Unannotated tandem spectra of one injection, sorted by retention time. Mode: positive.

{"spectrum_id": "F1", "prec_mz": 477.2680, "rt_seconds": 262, "mz": [477.269, 405.248, 406.253, 351.187, 369.200, 451.169, 126.028, 333.182, 337.257, 352.192], "intensity": [100, 67, 13, 10, 7, 6, 5, 4, 3, 3]}

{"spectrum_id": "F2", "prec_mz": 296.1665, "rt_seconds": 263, "mz": [124.081, 285.163, 125.088, 164.075, 211.128, 110.065, 286.168, 136.080, 96.086, 95.091], "intensity": [100, 96, 77, 55, 53, 37, 35, 33, 31, 26]}

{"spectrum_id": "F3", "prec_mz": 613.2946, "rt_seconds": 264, "mz": [365.150, 536.237, 343.168, 613.302, 591.318, 366.153, 490.233, 462.269, 537.240, 344.173], "intensity": [100, 85, 78, 64, 48, 31, 27, 24, 23, 21]}

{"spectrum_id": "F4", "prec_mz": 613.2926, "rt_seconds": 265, "mz": [365.151, 536.237, 343.167, 613.301, 462.269, 591.320, 366.154, 537.237, 520.269, 148.008], "intensity": [100, 84, 66, 59, 46, 40, 27, 26, 24, 24]}

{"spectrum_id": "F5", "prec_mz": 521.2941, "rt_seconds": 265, "mz": [521.296, 449.274, 450.281, 120.086, 519.299, 148.007, 395.486, 451.279, 396.277, 500.213], "intensity": [100, 49, 9, 5, 4, 4, 3, 3, 3, 3]}

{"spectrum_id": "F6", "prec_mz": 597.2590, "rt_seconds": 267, "mz": [462.270, 337.256, 344.174, 345.179, 463.274, 594.337, 343.169, 470.262, 126.027, 319.245], "intensity": [100, 50, 46, 40, 28, 21, 15, 15, 15, 14]}

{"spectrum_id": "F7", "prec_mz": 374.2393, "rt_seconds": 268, "mz": [95.091, 109.107, 81.076, 261.226, 135.123, 279.236, 121.106, 147.122, 133.106, 107.091], "intensity": [100, 66, 65, 42, 40, 39, 39, 36, 34, 32]}

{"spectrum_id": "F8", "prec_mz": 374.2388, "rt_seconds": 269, "mz": [95.091, 81.076, 109.106, 261.226, 107.090, 135.122, 121.107, 119.091, 123.122, 279.235], "intensity": [100, 67, 54, 38, 38, 36, 34, 32, 30, 30]}

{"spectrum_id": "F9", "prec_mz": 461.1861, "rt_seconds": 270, "mz": [461.186, 373.149, 137.065, 384.156, 372.158, 364.145, 126.027, 459.283, 323.096, 393.158], "intensity": [100, 20, 15, 13, 13, 12, 11, 10, 10, 9]}

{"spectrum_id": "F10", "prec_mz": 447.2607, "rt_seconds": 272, "mz": [447.260, 375.237, 376.241, 445.260, 253.198, 351.190, 124.081, 145.105, 156.082, 159.123], "intensity": [100, 91, 22, 10, 7, 6, 5, 4, 4, 4]}

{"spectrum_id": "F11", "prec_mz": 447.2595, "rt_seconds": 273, "mz": [375.238, 447.259, 376.243, 445.262, 253.200, 159.122, 156.082, 271.208, 120.086, 140.113], "intensity": [100, 92, 24, 7, 6, 6, 5, 5, 4, 4]}

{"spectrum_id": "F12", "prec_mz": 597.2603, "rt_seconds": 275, "mz": [462.270, 337.255, 463.271, 344.175, 227.147, 319.246, 126.027, 208.068, 345.180, 338.259], "intensity": [100, 50, 27, 23, 19, 16, 16, 14, 14, 13]}

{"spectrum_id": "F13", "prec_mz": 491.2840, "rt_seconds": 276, "mz": [491.285, 419.264, 420.267, 489.320, 351.189, 369.196, 149.101, 233.167, 387.210, 333.171], "intensity": [100, 67, 20, 11, 6, 5, 4, 4, 3, 3]}

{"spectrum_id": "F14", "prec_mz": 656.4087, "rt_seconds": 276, "mz": [199.185, 227.180, 86.103, 653.374, 536.237, 159.096, 638.172, 654.377, 147.117, 529.240], "intensity": [100, 74, 60, 49, 47, 33, 26, 23, 20, 19]}

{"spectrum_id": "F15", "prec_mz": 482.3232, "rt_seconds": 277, "mz": [359.164, 358.156, 156.082, 110.077, 482.325, 331.168, 360.167, 126.028, 299.143, 330.156], "intensity": [100, 62, 47, 29, 23, 22, 21, 18, 18, 12]}

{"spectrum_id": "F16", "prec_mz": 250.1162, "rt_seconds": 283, "mz": [182.055, 134.051, 165.027, 152.062, 194.051, 184.052, 183.055, 167.030, 140.034], "intensity": [100, 40, 15, 8, 7, 6, 5, 5, 4]}

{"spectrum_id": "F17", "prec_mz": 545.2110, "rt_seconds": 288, "mz": [429.302, 430.304, 527.200, 355.266, 411.294, 447.243, 411.227, 429.235, 543.324, 543.304], "intensity": [100, 38, 37, 35, 31, 22, 21, 20, 17, 16]}

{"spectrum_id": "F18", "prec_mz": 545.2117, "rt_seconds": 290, "mz": [429.300, 411.291, 430.307, 527.198, 355.264, 543.323, 447.243, 411.223, 429.234, 395.486], "intensity": [100, 34, 27, 26, 26, 23, 20, 18, 17, 17]}

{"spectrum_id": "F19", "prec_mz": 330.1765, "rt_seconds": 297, "mz": [225.134, 208.173, 226.138, 141.132, 139.026, 330.175, 209.160, 226.185, 270.159, 227.130], "intensity": [100, 42, 15, 13, 11, 10, 9, 8, 8, 5]}

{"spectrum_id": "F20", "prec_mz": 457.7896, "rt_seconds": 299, "mz": [389.253, 355.268, 447.244, 149.101, 159.120, 429.235, 431.270, 161.136, 409.184, 356.271], "intensity": [100, 43, 41, 28, 20, 19, 19, 16, 15, 15]}

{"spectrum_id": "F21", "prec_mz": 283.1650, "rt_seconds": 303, "mz": [224.129, 215.123, 206.118, 233.133, 200.117, 196.113, 159.122, 187.112, 105.075, 145.106], "intensity": [100, 77, 47, 30, 21, 21, 19, 19, 15, 14]}

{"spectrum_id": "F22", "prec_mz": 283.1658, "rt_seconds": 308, "mz": [224.129, 215.123, 206.119, 233.134, 196.098, 159.121, 200.118, 197.115, 133.106, 95.090], "intensity": [100, 80, 44, 25, 20, 20, 16, 16, 14, 13]}

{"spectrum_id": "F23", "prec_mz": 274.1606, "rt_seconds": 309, "mz": [224.128, 215.123, 206.117, 196.098, 159.120, 234.956, 233.133, 105.075, 107.092, 93.076], "intensity": [100, 76, 36, 32, 28, 24, 24, 24, 21, 20]}

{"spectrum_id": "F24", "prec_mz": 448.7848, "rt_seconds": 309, "mz": [447.244, 429.235, 355.267, 159.122, 411.224, 430.237, 161.137, 446.283, 147.121, 373.277], "intensity": [100, 33, 26, 11, 11, 9, 9, 8, 7, 6]}

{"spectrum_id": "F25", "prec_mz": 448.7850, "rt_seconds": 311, "mz": [447.243, 429.233, 355.266, 124.082, 145.107, 147.123, 446.278, 159.122, 161.137, 140.110], "intensity": [100, 36, 26, 18, 12, 12, 11, 11, 10, 10]}

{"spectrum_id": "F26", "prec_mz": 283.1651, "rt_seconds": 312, "mz": [224.129, 215.124, 206.118, 159.122, 233.134, 145.106, 105.075, 200.119, 197.112, 119.091], "intensity": [100, 70, 46, 26, 26, 22, 19, 17, 16, 14]}

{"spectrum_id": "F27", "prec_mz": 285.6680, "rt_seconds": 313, "mz": [224.129, 215.124, 206.119, 233.134, 159.122, 197.111, 105.075, 196.099, 200.118, 95.091], "intensity": [100, 83, 45, 34, 21, 16, 14, 13, 13, 13]}

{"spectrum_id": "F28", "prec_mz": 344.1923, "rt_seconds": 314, "mz": [239.150, 222.190, 240.153, 155.148, 240.200, 139.026, 344.192, 223.174, 241.146, 258.156], "intensity": [100, 37, 15, 14, 11, 9, 9, 8, 5, 4]}

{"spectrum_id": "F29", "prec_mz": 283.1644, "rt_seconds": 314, "mz": [224.129, 215.124, 206.118, 233.133, 159.122, 200.118, 197.112, 196.102, 271.126, 147.123], "intensity": [100, 70, 36, 23, 18, 16, 15, 15, 15, 15]}

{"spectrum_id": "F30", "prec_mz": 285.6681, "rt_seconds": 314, "mz": [224.129, 215.123, 206.118, 233.134, 200.119, 196.098, 159.121, 161.136, 95.091, 203.105], "intensity": [100, 69, 45, 32, 17, 16, 16, 16, 14, 11]}

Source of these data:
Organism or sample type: Mus musculus
Mass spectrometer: impact
Preparation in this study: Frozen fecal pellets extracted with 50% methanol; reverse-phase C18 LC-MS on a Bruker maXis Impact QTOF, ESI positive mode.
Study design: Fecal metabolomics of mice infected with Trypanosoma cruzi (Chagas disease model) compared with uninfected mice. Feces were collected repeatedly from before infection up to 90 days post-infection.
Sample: health: healthy; treatment: uninfected control; material: feces; extract: 50% methanol; method: LC-MS C18 positive ESI, maXis Impact; time: day 7 post-infection; infection phase: post; latitude and longitude as deposited: 32.84 N, 117.26 W
